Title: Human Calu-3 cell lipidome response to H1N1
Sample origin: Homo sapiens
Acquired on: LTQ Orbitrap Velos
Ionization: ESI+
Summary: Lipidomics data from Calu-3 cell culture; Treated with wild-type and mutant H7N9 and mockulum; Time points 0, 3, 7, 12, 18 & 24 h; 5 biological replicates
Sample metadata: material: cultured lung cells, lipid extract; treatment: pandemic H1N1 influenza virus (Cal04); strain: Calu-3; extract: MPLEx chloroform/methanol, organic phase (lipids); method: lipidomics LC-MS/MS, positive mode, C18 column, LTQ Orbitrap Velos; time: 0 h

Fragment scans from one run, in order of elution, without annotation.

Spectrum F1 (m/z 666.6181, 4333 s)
[311.2545, 100]|[312.1768, 10]|[369.3826, 6]|[608.9167, 15]|[609.5745, 6]|[610.5523, 33]|[622.4436, 7]|[631.8094, 9]|[648.8666, 25]|[649.7156, 28]

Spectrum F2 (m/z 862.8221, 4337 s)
[578.7404, 10]|[579.6261, 19]|[594.6515, 10]|[805.5599, 10]|[818.6482, 11]|[819.7114, 16]|[823.9812, 11]|[844.6947, 32]|[846.0509, 10]|[862.8219, 100]

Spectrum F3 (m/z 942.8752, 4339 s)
[591.7241, 7]|[592.5913, 13]|[593.5638, 16]|[615.4303, 8]|[643.6281, 7]|[659.6400, 5]|[882.5100, 4]|[924.7488, 19]|[925.8610, 100]|[926.6702, 4]

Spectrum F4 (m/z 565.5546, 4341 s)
[141.1459, 33]|[179.2052, 35]|[183.2282, 37]|[253.2362, 98]|[308.1769, 23]|[325.3827, 24]|[507.2697, 31]|[540.3004, 22]|[547.5320, 100]|[548.3875, 80]

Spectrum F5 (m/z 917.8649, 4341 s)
[184.0741, 100]|[273.1938, 42]|[321.0378, 43]|[415.8655, 43]|[449.0400, 34]|[521.2957, 46]|[678.4178, 43]|[693.1477, 43]|[735.5585, 69]|[847.5376, 43]

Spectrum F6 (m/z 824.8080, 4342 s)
[146.9821, 4]|[152.0728, 2]|[161.1321, 2]|[184.0728, 100]|[185.0768, 3]|[285.2912, 3]|[335.9339, 3]|[344.0707, 3]|[551.5031, 7]|[765.5766, 6]

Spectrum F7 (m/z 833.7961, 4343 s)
[125.0000, 4]|[184.0729, 100]|[185.0767, 20]|[186.0773, 17]|[191.8063, 2]|[265.7901, 2]|[330.3162, 1]|[348.9117, 2]|[537.8707, 1]|[627.7920, 1]

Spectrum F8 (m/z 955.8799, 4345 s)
[546.3585, 28]|[575.5023, 46]|[670.5875, 29]|[673.5469, 52]|[870.1353, 31]|[892.7174, 23]|[896.4039, 27]|[911.1051, 23]|[937.1334, 45]|[938.1392, 100]

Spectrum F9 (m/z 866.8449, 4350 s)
[538.4424, 20]|[563.7857, 12]|[565.8116, 23]|[566.7568, 22]|[567.6949, 20]|[591.6793, 17]|[592.6552, 51]|[593.7031, 83]|[849.1511, 23]|[849.8580, 100]

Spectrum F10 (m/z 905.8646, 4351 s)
[556.7055, 29]|[578.6985, 22]|[605.9184, 100]|[653.3949, 54]|[663.6219, 41]|[680.0530, 34]|[779.8268, 24]|[866.0626, 28]|[869.8467, 84]|[876.7358, 52]

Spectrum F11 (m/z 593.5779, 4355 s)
[183.1079, 71]|[198.2195, 64]|[211.1739, 60]|[281.1748, 93]|[290.3420, 100]|[308.3568, 77]|[309.2933, 97]|[310.2846, 74]|[335.3751, 55]|[336.3358, 57]

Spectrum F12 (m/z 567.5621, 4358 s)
[170.2032, 41]|[184.1548, 53]|[197.0599, 60]|[198.1783, 46]|[212.2460, 67]|[226.2652, 77]|[240.2301, 69]|[291.3412, 51]|[298.3388, 80]|[310.2963, 100]

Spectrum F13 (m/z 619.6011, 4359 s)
[135.1558, 45]|[155.1583, 43]|[209.2018, 31]|[281.2750, 85]|[307.2611, 57]|[345.3844, 91]|[363.3164, 100]|[379.2994, 40]|[391.3916, 32]|[601.2478, 38]

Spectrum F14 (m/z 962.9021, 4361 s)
[577.5397, 39]|[578.5876, 85]|[579.5830, 73]|[606.6211, 21]|[661.6875, 39]|[662.6714, 86]|[663.6606, 100]|[688.6854, 54]|[689.6891, 82]|[945.9137, 69]

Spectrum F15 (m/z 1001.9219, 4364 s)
[382.0673, 48]|[592.2607, 56]|[621.0132, 44]|[807.3042, 46]|[858.8944, 43]|[951.7198, 42]|[963.1646, 64]|[968.1727, 45]|[969.8517, 49]|[983.1141, 100]

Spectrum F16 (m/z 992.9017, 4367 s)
[597.6487, 11]|[625.5456, 47]|[626.5592, 25]|[653.6493, 9]|[681.6008, 9]|[708.7214, 8]|[709.6665, 100]|[710.6890, 50]|[711.7184, 15]|[737.8068, 11]

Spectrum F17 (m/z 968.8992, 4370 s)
[599.3955, 25]|[600.5708, 31]|[685.7659, 41]|[687.7286, 16]|[710.7531, 21]|[712.8081, 16]|[908.6586, 47]|[950.0637, 41]|[951.0480, 40]|[951.8820, 100]

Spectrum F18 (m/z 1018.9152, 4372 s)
[623.5356, 11]|[651.5446, 23]|[673.6824, 100]|[733.6414, 15]|[735.6550, 34]|[736.7805, 12]|[737.7267, 9]|[1000.2893, 10]|[1001.0457, 32]|[1001.9889, 65]

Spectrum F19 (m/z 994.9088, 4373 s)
[626.6046, 10]|[648.8124, 18]|[649.7798, 28]|[709.9146, 10]|[710.7357, 10]|[711.7847, 18]|[934.8116, 15]|[976.0549, 14]|[976.9396, 14]|[977.9078, 100]

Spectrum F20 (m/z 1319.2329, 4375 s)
[778.9158, 14]|[972.0707, 13]|[1038.7000, 15]|[1245.6741, 14]|[1257.5597, 25]|[1258.4606, 13]|[1263.2690, 13]|[1301.5509, 45]|[1302.3961, 100]|[1303.6980, 14]

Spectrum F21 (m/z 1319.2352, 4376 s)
[615.9309, 10]|[912.9694, 11]|[1259.5046, 10]|[1261.4445, 32]|[1275.3679, 12]|[1278.1055, 9]|[1283.1783, 24]|[1284.3995, 9]|[1300.2528, 20]|[1301.3909, 100]

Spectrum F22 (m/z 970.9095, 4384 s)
[883.9525, 17]|[885.5000, 10]|[892.5370, 18]|[907.8213, 12]|[910.9053, 18]|[925.7439, 18]|[935.1245, 22]|[952.0338, 53]|[952.8477, 100]|[953.8956, 30]

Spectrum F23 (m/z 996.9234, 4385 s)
[647.7847, 12]|[704.5189, 12]|[756.9487, 11]|[936.8129, 88]|[937.8654, 17]|[939.0576, 12]|[964.9077, 13]|[977.9556, 16]|[979.0754, 66]|[979.9406, 100]

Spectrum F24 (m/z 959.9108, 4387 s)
[575.7009, 39]|[605.5177, 63]|[631.4832, 39]|[632.5481, 34]|[660.6697, 85]|[777.7959, 43]|[928.6678, 33]|[941.0226, 51]|[941.9154, 100]|[943.0105, 71]

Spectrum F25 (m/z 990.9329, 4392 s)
[578.5479, 62]|[579.5452, 51]|[606.5912, 43]|[607.5627, 38]|[689.6816, 62]|[690.6784, 95]|[691.6571, 100]|[716.6898, 51]|[717.6655, 53]|[973.9215, 64]

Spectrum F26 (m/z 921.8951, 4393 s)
[566.6473, 12]|[593.6826, 8]|[621.7006, 22]|[622.6896, 14]|[647.6763, 19]|[648.6643, 29]|[650.8938, 8]|[810.8429, 7]|[903.6194, 23]|[904.8057, 100]

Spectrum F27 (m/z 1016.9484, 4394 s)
[603.5735, 23]|[604.5977, 56]|[605.5687, 33]|[632.6317, 28]|[688.7046, 25]|[715.7090, 35]|[716.7245, 100]|[717.7004, 93]|[999.0343, 36]|[999.9749, 54]

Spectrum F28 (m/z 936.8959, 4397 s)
[593.5731, 10]|[634.9596, 5]|[635.6007, 8]|[663.6084, 16]|[872.2834, 5]|[893.8788, 5]|[919.9266, 6]|[920.6943, 5]|[922.7061, 6]|[936.9059, 100]

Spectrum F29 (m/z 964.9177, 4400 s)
[577.6262, 31]|[578.6375, 94]|[579.5949, 82]|[663.8136, 47]|[664.6891, 71]|[665.6903, 98]|[689.9650, 17]|[690.8533, 61]|[691.7505, 100]|[947.9960, 24]

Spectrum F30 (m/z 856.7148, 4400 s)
[184.0233, 100]|[531.6290, 5]|[574.6326, 5]|[600.7690, 7]|[797.4117, 5]|[812.9580, 8]|[826.0923, 8]|[838.0858, 20]|[838.9072, 22]|[839.8854, 13]

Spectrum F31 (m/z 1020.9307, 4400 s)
[135.0789, 39]|[412.4473, 29]|[522.2055, 31]|[663.6256, 100]|[715.6547, 49]|[716.6566, 39]|[737.6367, 47]|[738.6508, 58]|[784.5900, 36]|[982.5463, 33]

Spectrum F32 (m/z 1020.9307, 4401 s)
[625.5897, 30]|[626.4741, 25]|[663.7419, 18]|[675.7480, 82]|[735.7235, 27]|[737.7322, 67]|[738.6848, 67]|[739.7365, 18]|[763.7731, 29]|[1004.0197, 100]

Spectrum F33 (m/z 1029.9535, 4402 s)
[618.5980, 82]|[701.7389, 45]|[702.7379, 92]|[715.8154, 47]|[716.7778, 47]|[730.8105, 86]|[999.7715, 43]|[1011.1848, 37]|[1012.1243, 70]|[1013.0656, 100]

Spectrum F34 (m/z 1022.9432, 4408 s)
[639.6820, 4]|[673.7622, 13]|[675.7262, 24]|[676.8049, 8]|[677.7861, 5]|[723.7191, 5]|[737.6946, 4]|[1004.1918, 4]|[1005.8958, 100]|[1006.6021, 4]

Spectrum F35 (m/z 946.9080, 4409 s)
[675.7549, 7]|[695.6691, 11]|[763.5927, 6]|[833.6616, 9]|[886.6874, 15]|[887.7944, 6]|[928.9200, 24]|[929.9261, 30]|[937.5989, 10]|[946.9132, 100]

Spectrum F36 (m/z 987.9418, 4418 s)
[314.9706, 20]|[425.0266, 21]|[576.6254, 23]|[604.4778, 66]|[688.6252, 71]|[697.6156, 26]|[890.0394, 28]|[969.3639, 35]|[970.0116, 67]|[970.8470, 100]

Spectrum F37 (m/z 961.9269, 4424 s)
[559.5563, 34]|[594.7047, 28]|[725.5153, 49]|[808.5427, 35]|[818.9587, 51]|[901.7968, 34]|[924.0592, 70]|[935.3813, 43]|[936.9863, 53]|[944.2369, 100]

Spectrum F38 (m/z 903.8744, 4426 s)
[551.5642, 10]|[563.5806, 6]|[565.6869, 6]|[579.6951, 5]|[593.8267, 9]|[621.5328, 13]|[647.7842, 100]|[675.8101, 8]|[842.6556, 5]|[868.1954, 6]

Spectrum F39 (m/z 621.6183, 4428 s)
[271.1673, 23]|[295.2233, 22]|[335.2499, 43]|[365.3986, 56]|[433.2596, 73]|[434.1608, 23]|[561.1362, 27]|[565.3580, 100]|[566.4800, 30]|[603.4221, 25]

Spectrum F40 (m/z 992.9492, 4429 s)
[578.5250, 79]|[579.5577, 64]|[606.5619, 58]|[607.7012, 44]|[690.6776, 34]|[691.6683, 63]|[692.6807, 100]|[693.7429, 96]|[718.7410, 57]|[719.7266, 77]

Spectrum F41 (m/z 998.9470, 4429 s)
[111.1141, 38]|[174.1991, 34]|[184.0729, 43]|[232.8318, 37]|[456.5584, 34]|[484.4879, 39]|[746.5055, 100]|[747.5140, 58]|[808.7485, 38]

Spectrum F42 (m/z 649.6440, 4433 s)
[225.1916, 16]|[281.2753, 17]|[325.3858, 12]|[375.3774, 13]|[393.4066, 23]|[537.5236, 23]|[589.2729, 16]|[631.4221, 100]|[632.6684, 30]|[640.9464, 14]

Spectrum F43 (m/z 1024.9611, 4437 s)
[613.6832, 8]|[675.8039, 28]|[678.7665, 5]|[679.8261, 8]|[739.6200, 6]|[741.9701, 6]|[965.3268, 4]|[1006.6758, 26]|[1008.0835, 100]|[1008.8168, 4]

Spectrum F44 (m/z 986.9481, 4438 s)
[603.6742, 39]|[687.6447, 100]|[689.7500, 13]|[713.7668, 22]|[874.8436, 22]|[929.1416, 13]|[949.8557, 17]|[968.3428, 37]|[969.2625, 64]|[970.0048, 49]

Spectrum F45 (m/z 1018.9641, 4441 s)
[604.6757, 43]|[605.6401, 43]|[690.8199, 13]|[693.8130, 15]|[716.7885, 13]|[717.7445, 32]|[718.6943, 70]|[719.8329, 100]|[1001.2142, 33]|[1002.0359, 21]

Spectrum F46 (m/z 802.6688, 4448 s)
[183.9761, 100]|[564.1735, 3]|[658.6942, 4]|[661.5834, 3]|[686.5376, 3]|[743.8959, 3]|[767.2847, 5]|[770.5029, 4]|[779.8196, 4]|[784.6790, 26]

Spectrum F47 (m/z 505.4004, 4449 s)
[417.5122, 8]|[445.2785, 16]|[447.5221, 13]|[462.9121, 12]|[463.5684, 8]|[469.3587, 8]|[473.1285, 6]|[487.4197, 100]|[488.3984, 32]|[496.6557, 12]

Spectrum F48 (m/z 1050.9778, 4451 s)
[656.2590, 22]|[684.6774, 24]|[712.7505, 20]|[737.8126, 22]|[766.8025, 25]|[991.3282, 18]|[1008.2128, 17]|[1010.2952, 19]|[1021.9817, 18]|[1032.8499, 100]

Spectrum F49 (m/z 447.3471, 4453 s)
[85.1035, 11]|[99.0777, 10]|[141.1391, 56]|[148.9570, 2]|[166.9958, 2]|[289.0994, 100]|[307.1508, 26]|[389.3582, 2]|[429.4740, 4]|[430.5004, 2]

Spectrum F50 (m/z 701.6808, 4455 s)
[247.2001, 20]|[265.2272, 17]|[289.2708, 31]|[293.3419, 19]|[335.4110, 17]|[367.2012, 18]|[373.4421, 47]|[391.4529, 100]|[683.2491, 40]|[683.9221, 82]

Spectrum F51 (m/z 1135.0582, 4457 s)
[574.8508, 32]|[768.6212, 40]|[1020.7134, 48]|[1023.8083, 32]|[1033.2947, 33]|[1049.0533, 35]|[1089.5323, 65]|[1090.1602, 32]|[1093.0463, 30]|[1116.9468, 100]

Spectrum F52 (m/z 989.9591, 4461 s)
[604.6128, 16]|[606.6230, 12]|[689.7281, 28]|[690.8582, 37]|[716.7825, 22]|[953.6766, 15]|[954.8282, 15]|[971.7662, 44]|[972.8245, 28]|[989.9713, 100]

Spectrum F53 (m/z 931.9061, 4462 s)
[563.6251, 38]|[632.6317, 15]|[647.6211, 18]|[649.6979, 25]|[675.7550, 100]|[872.8876, 10]|[905.1782, 7]|[913.5565, 12]|[914.2135, 7]|[915.0829, 15]

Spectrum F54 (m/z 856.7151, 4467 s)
[184.0129, 100]|[504.4013, 1]|[592.6556, 5]|[673.7155, 2]|[743.9692, 1]|[744.9553, 1]|[823.0774, 2]|[838.4265, 1]|[839.2092, 5]|[840.0433, 3]

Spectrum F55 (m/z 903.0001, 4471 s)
[93.9305, 6]|[95.0860, 10]|[184.0729, 100]|[223.9389, 7]|[239.7612, 6]|[332.9648, 6]|[336.2866, 6]|[447.7550, 6]|[603.5159, 7]|[667.4700, 7]

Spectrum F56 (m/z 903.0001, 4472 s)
[421.4429, 7]|[601.5962, 20]|[603.6217, 84]|[623.5028, 13]|[815.7153, 8]|[843.6742, 61]|[844.7446, 13]|[867.9570, 18]|[885.3810, 100]|[886.1057, 33]

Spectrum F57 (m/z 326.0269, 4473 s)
[233.1348, 4]|[264.9976, 5]|[265.9535, 100]|[266.9275, 38]|[268.0955, 3]|[283.2814, 3]|[289.2389, 4]|[307.2036, 10]|[308.1373, 14]|[309.2920, 6]

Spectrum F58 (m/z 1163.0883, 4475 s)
[614.5958, 49]|[676.6934, 36]|[890.1213, 98]|[1066.2178, 42]|[1102.9602, 48]|[1106.4305, 53]|[1118.2123, 36]|[1119.4618, 38]|[1131.1542, 63]|[1145.6384, 100]

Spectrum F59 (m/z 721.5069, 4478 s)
[104.1072, 1]|[109.1012, 1]|[124.9995, 3]|[184.0730, 100]|[185.0769, 10]|[353.3350, 1]|[476.2355, 1]|[493.3168, 1]

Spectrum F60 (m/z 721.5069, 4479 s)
[184.0578, 100]|[581.4541, 14]|[594.4579, 23]|[595.4852, 25]|[661.2142, 26]|[673.4236, 15]|[692.9724, 38]|[703.3995, 91]|[704.4653, 27]|[711.8712, 16]

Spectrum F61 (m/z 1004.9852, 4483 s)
[621.7654, 13]|[649.8049, 11]|[704.7502, 12]|[705.8398, 24]|[731.8424, 29]|[946.6832, 9]|[970.0354, 7]|[986.5586, 22]|[987.9647, 100]|[988.7313, 7]

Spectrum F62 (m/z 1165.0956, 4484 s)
[729.3625, 22]|[863.7487, 18]|[890.9436, 26]|[1101.9977, 15]|[1105.2239, 26]|[1106.1185, 15]|[1125.5667, 23]|[1128.1045, 15]|[1136.2600, 40]|[1147.3522, 100]

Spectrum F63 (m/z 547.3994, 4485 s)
[305.0934, 100]|[323.0919, 22]|[379.2090, 3]|[417.1685, 10]|[435.1814, 61]|[487.2448, 8]|[489.2920, 6]|[525.1405, 3]|[529.3774, 29]|[530.3746, 55]

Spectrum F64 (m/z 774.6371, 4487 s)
[184.0100, 100]|[219.0510, 3]|[663.7361, 2]|[714.5470, 2]|[738.8889, 3]|[746.8085, 3]|[750.8236, 5]|[751.8552, 3]|[756.5854, 8]|[769.2922, 3]

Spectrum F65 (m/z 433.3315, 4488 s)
[208.9380, 7]|[210.9677, 12]|[275.2010, 4]|[289.1929, 5]|[318.9257, 15]|[320.9276, 100]|[321.9589, 5]|[322.8960, 84]|[415.2509, 9]|[416.2362, 8]

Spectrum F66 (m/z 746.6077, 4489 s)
[184.0058, 100]|[184.9472, 3]|[547.3281, 18]|[605.7057, 9]|[686.5433, 6]|[703.5925, 5]|[724.1057, 3]|[727.8329, 8]|[728.6948, 19]|[729.6592, 19]

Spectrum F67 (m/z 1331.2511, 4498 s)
[891.6970, 25]|[905.0140, 18]|[1167.3629, 21]|[1271.4935, 25]|[1273.0642, 22]|[1274.9413, 37]|[1280.2489, 18]|[1314.1963, 100]|[1315.2573, 66]|[1322.9156, 18]

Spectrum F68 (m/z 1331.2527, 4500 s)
[823.5745, 29]|[1087.6276, 35]|[1163.9895, 32]|[1227.9789, 42]|[1230.5520, 30]|[1273.4362, 38]|[1274.4777, 28]|[1312.6707, 37]|[1313.5055, 56]|[1314.3960, 100]

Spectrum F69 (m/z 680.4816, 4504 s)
[550.7665, 16]|[620.2238, 35]|[622.3825, 26]|[623.5583, 21]|[624.4413, 44]|[644.4013, 20]|[645.9722, 18]|[661.9160, 27]|[662.6358, 100]|[663.4644, 84]

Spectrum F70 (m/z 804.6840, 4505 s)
[183.9960, 100]|[185.1027, 9]|[511.5129, 4]|[591.3342, 18]|[621.7342, 5]|[744.4974, 8]|[762.2068, 4]|[768.4299, 5]|[786.6395, 13]|[787.6735, 18]

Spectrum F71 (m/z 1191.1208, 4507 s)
[890.0670, 57]|[1080.3491, 22]|[1129.3667, 32]|[1132.4812, 27]|[1133.2532, 25]|[1135.9908, 22]|[1146.6677, 28]|[1149.2949, 23]|[1155.7643, 38]|[1173.1991, 100]

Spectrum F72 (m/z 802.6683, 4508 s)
[184.0258, 100]|[630.9003, 2]|[688.7833, 2]|[740.6571, 2]|[742.3657, 3]|[744.5830, 2]|[767.7974, 3]|[781.0574, 2]|[784.4241, 8]|[785.3796, 8]

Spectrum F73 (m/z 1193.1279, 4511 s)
[891.0334, 25]|[891.9812, 61]|[919.2113, 17]|[1146.0913, 9]|[1151.3221, 17]|[1154.1331, 11]|[1174.7267, 21]|[1175.3730, 22]|[1176.0514, 13]|[1193.1205, 100]

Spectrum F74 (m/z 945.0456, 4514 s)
[761.8135, 23]|[857.5287, 13]|[884.8123, 41]|[885.9363, 31]|[901.1202, 19]|[908.8115, 16]|[910.2657, 29]|[926.6909, 81]|[927.5676, 72]|[928.2681, 100]

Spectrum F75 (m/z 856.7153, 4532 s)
[183.9955, 100]|[184.9413, 2]|[298.2041, 1]|[592.5851, 2]|[673.8234, 1]|[838.1056, 2]|[838.9169, 6]|[839.8132, 2]

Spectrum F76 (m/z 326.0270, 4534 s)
[233.1478, 6]|[251.1200, 2]|[265.0892, 5]|[265.9478, 100]|[266.9018, 41]|[289.1735, 2]|[293.2053, 2]|[307.2202, 11]|[308.2367, 18]|[309.2030, 3]

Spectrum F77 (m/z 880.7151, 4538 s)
[184.0511, 82]|[392.3421, 9]|[579.7195, 11]|[607.6783, 9]|[768.2701, 12]|[820.6042, 51]|[821.8748, 100]|[862.6947, 34]|[863.5819, 15]|[872.0723, 9]

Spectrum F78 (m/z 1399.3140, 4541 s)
[613.7615, 20]|[1227.1597, 25]|[1255.3925, 20]|[1340.6425, 49]|[1341.5969, 31]|[1342.6564, 20]|[1344.7200, 22]|[1364.1447, 33]|[1381.7504, 21]|[1383.4357, 100]

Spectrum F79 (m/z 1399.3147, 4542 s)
[519.3288, 27]|[1175.3950, 21]|[1339.0974, 24]|[1342.1201, 36]|[1343.5074, 35]|[1355.8320, 28]|[1380.4717, 47]|[1381.5377, 57]|[1382.3885, 100]|[1390.4121, 46]

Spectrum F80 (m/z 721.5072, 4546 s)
[184.0527, 100]|[185.1355, 13]|[559.2583, 9]|[660.9014, 7]|[661.5315, 21]|[663.4465, 22]|[664.6392, 8]|[703.1527, 61]|[704.0001, 26]|[704.8888, 9]

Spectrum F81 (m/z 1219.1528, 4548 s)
[820.9211, 20]|[885.5066, 19]|[917.9677, 66]|[1142.3267, 25]|[1175.5131, 44]|[1177.3568, 25]|[1200.1335, 21]|[1201.1727, 100]|[1201.7765, 33]|[1210.3385, 21]

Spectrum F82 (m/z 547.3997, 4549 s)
[193.0594, 3]|[305.1069, 100]|[323.2201, 22]|[417.2142, 9]|[433.9069, 4]|[435.2487, 59]|[487.2774, 5]|[489.2040, 4]|[529.3723, 18]|[530.3942, 45]

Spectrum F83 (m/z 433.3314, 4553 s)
[208.9416, 6]|[210.9919, 10]|[289.1847, 3]|[318.9270, 13]|[320.9167, 100]|[322.0922, 5]|[322.9021, 72]|[373.2648, 4]|[415.3299, 10]|[416.2675, 9]

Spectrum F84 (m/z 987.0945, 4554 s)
[425.1125, 11]|[687.7178, 17]|[723.6636, 10]|[875.1324, 16]|[928.6511, 11]|[952.0386, 14]|[955.1324, 10]|[968.8291, 40]|[969.9552, 100]|[979.1016, 9]

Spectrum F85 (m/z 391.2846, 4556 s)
[113.0934, 29]|[148.9456, 81]|[166.9592, 19]|[260.9616, 22]|[279.1097, 100]|[331.2051, 1]|[373.2937, 4]|[374.2292, 1]

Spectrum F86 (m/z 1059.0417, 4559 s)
[732.4650, 24]|[927.5681, 27]|[946.7820, 100]|[987.6904, 19]|[1001.1593, 50]|[1021.7156, 49]|[1022.5175, 47]|[1023.8344, 90]|[1028.2301, 28]|[1032.2294, 39]

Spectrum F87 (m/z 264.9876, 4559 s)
[205.9729, 1]|[207.9762, 2]|[221.9926, 9]|[222.9765, 100]|[223.9780, 52]|[224.9787, 22]|[241.9874, 5]|[247.9719, 4]|[251.9825, 1]|[264.9867, 44]

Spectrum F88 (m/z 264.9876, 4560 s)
[181.0815, 6]|[205.1996, 19]|[206.0131, 8]|[207.0482, 8]|[219.1173, 24]|[223.1892, 13]|[229.1492, 21]|[235.0948, 5]|[237.2422, 9]|[247.2163, 100]

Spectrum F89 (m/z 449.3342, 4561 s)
[141.0160, 22]|[142.1496, 18]|[289.3370, 16]|[290.2094, 33]|[291.2079, 27]|[389.1118, 59]|[390.2939, 15]|[391.2120, 30]|[431.2911, 100]|[432.2628, 22]

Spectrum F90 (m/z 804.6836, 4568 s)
[183.9721, 100]|[185.0094, 5]|[186.0546, 4]|[591.3669, 11]|[617.9584, 7]|[745.4641, 9]|[769.7146, 4]|[786.6039, 25]|[787.6532, 13]|[798.5624, 6]

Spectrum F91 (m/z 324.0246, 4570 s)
[264.0848, 100]|[265.0327, 45]|[266.1516, 4]|[267.3254, 4]|[268.2561, 4]|[280.2030, 4]|[281.1534, 4]|[282.2831, 5]|[306.1943, 37]|[307.2806, 16]

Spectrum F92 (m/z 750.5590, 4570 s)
[95.0850, 3]|[184.0730, 100]|[185.0768, 19]|[186.0761, 5]|[361.2748, 4]|[387.2876, 6]|[398.9942, 9]|[400.0001, 6]|[400.9960, 19]|[715.7068, 3]

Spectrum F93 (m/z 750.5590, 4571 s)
[184.0318, 83]|[364.3041, 57]|[390.3356, 51]|[690.7726, 28]|[691.9199, 53]|[692.6566, 35]|[707.5391, 29]|[731.6357, 33]|[732.6871, 100]|[733.5375, 44]

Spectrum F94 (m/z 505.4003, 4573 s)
[429.3106, 8]|[445.2082, 15]|[446.2265, 13]|[447.2376, 23]|[459.3623, 7]|[469.4366, 14]|[487.5048, 100]|[488.3513, 32]|[496.2775, 8]|[497.0331, 29]

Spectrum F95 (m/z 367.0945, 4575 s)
[97.1014, 83]|[109.1009, 87]|[111.1166, 68]|[123.0916, 54]|[123.1173, 65]|[137.1069, 86]|[281.9101, 71]|[309.0087, 100]|[324.9020, 57]|[349.2110, 76]

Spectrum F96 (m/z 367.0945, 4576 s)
[307.2318, 6]|[308.1195, 4]|[309.0034, 100]|[321.2819, 2]|[331.2689, 3]|[334.9863, 2]|[340.1175, 38]|[348.3781, 5]|[349.3375, 23]|[350.2939, 4]

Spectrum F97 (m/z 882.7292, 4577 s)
[184.0209, 100]|[392.3555, 12]|[600.5924, 11]|[770.8903, 15]|[811.9148, 12]|[822.7445, 10]|[823.7505, 17]|[847.0867, 18]|[864.1375, 12]|[865.0364, 40]

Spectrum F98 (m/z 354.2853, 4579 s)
[103.0574, 100]|[175.1480, 76]|[178.0737, 8]|[266.8304, 11]|[294.0916, 13]|[295.1592, 6]|[312.2132, 6]|[326.2830, 5]|[336.3336, 52]|[337.3181, 40]

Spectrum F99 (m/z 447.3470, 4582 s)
[85.0718, 7]|[99.0525, 11]|[141.0279, 56]|[149.0049, 3]|[288.2621, 7]|[289.1188, 100]|[307.1394, 25]|[387.0972, 2]|[429.4020, 4]|[430.3354, 2]

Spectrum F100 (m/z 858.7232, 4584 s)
[183.9511, 100]|[184.9998, 14]|[717.7429, 7]|[797.8236, 6]|[798.7418, 7]|[800.6696, 5]|[812.7638, 7]|[839.9016, 8]|[840.6954, 25]|[841.4838, 31]

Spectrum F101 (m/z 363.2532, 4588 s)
[99.0653, 32]|[148.9349, 22]|[195.1363, 8]|[247.0628, 100]|[265.1590, 24]|[302.9666, 36]|[305.0512, 21]|[345.2633, 61]|[346.1685, 10]|[363.2517, 36]

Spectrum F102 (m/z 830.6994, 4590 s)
[183.9728, 100]|[770.5342, 2]|[793.8756, 2]|[812.6655, 3]|[813.5707, 1]

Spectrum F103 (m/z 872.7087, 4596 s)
[184.0143, 100]|[575.6647, 17]|[687.7312, 8]|[761.1725, 8]|[812.5957, 16]|[814.8713, 9]|[836.2145, 9]|[853.7064, 8]|[854.6709, 49]|[855.7059, 66]

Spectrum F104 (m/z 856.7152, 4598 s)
[183.9984, 100]|[184.8995, 2]|[592.6580, 2]|[744.8848, 1]|[796.5558, 1]|[798.4255, 1]|[838.6449, 4]|[839.5291, 2]

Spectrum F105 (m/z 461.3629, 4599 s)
[141.1494, 19]|[155.1893, 32]|[289.2018, 87]|[303.1351, 48]|[307.2413, 20]|[321.1613, 24]|[401.2144, 51]|[403.2695, 35]|[443.2842, 100]|[444.3423, 49]

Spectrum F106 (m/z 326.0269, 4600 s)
[222.9936, 3]|[223.9781, 6]|[224.9787, 32]|[233.1645, 1]|[248.9733, 2]|[266.0055, 42]|[266.9892, 100]|[284.0161, 1]|[284.9998, 2]

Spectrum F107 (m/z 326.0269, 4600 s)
[233.2303, 5]|[265.9346, 100]|[266.9996, 35]|[268.0538, 3]|[281.2776, 3]|[282.8541, 2]|[289.2762, 3]|[307.2082, 9]|[308.1717, 13]|[309.1964, 7]

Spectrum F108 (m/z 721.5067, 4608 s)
[183.9925, 100]|[185.0588, 15]|[457.7401, 12]|[595.3053, 17]|[660.8550, 12]|[661.6084, 28]|[662.8402, 16]|[685.6558, 11]|[703.3262, 88]|[704.3701, 26]

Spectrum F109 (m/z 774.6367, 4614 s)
[184.0050, 100]|[591.6415, 2]|[609.8353, 2]|[642.4890, 2]|[676.5439, 2]|[728.5513, 2]|[731.7318, 2]|[756.4897, 10]|[757.7529, 8]|[762.1062, 2]

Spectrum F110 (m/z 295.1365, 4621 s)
[123.1607, 11]|[179.0379, 10]|[206.8567, 6]|[235.0850, 18]|[237.1554, 12]|[253.1018, 13]|[259.2351, 12]|[267.1175, 7]|[277.1773, 100]|[278.1638, 12]

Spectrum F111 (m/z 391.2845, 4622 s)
[71.1028, 6]|[113.0386, 30]|[148.9723, 77]|[166.9526, 17]|[251.0774, 2]|[261.0252, 24]|[277.8357, 1]|[279.0869, 100]|[373.2564, 5]

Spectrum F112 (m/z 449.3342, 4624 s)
[141.0487, 19]|[289.1191, 18]|[290.2220, 28]|[291.1508, 36]|[389.1824, 42]|[390.6525, 25]|[391.2917, 29]|[407.2418, 16]|[431.4615, 100]|[432.3405, 29]

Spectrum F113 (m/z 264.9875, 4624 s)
[205.9727, 1]|[207.0029, 1]|[207.9753, 1]|[221.9923, 9]|[222.9762, 100]|[223.9778, 45]|[224.9786, 15]|[241.9873, 4]|[247.9715, 4]|[264.9866, 62]

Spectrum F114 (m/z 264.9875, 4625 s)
[123.1343, 8]|[177.1706, 7]|[181.1493, 12]|[205.0203, 26]|[207.1507, 11]|[219.1790, 25]|[223.0830, 8]|[229.1584, 19]|[237.0688, 8]|[247.2444, 100]

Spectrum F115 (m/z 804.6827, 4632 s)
[184.0114, 100]|[184.9786, 5]|[186.0664, 3]|[300.3444, 3]|[547.5721, 3]|[591.4903, 6]|[605.4832, 4]|[756.7980, 3]|[786.6539, 12]|[787.6183, 11]

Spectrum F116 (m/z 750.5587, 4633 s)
[95.0855, 3]|[121.1010, 2]|[184.0729, 100]|[185.0763, 20]|[186.0779, 8]|[361.2734, 4]|[387.2900, 10]|[398.9947, 9]|[399.9956, 8]|[400.9961, 23]

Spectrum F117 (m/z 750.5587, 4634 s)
[184.0620, 100]|[364.3046, 28]|[390.3494, 66]|[664.6250, 13]|[690.2737, 14]|[692.0605, 88]|[693.0736, 16]|[714.8088, 17]|[732.3120, 70]|[733.1920, 38]

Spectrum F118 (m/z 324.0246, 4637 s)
[122.8778, 3]|[211.1077, 4]|[217.2075, 3]|[223.1411, 3]|[263.9748, 100]|[264.9539, 38]|[266.1786, 8]|[281.1266, 3]|[305.2085, 12]|[306.2451, 17]
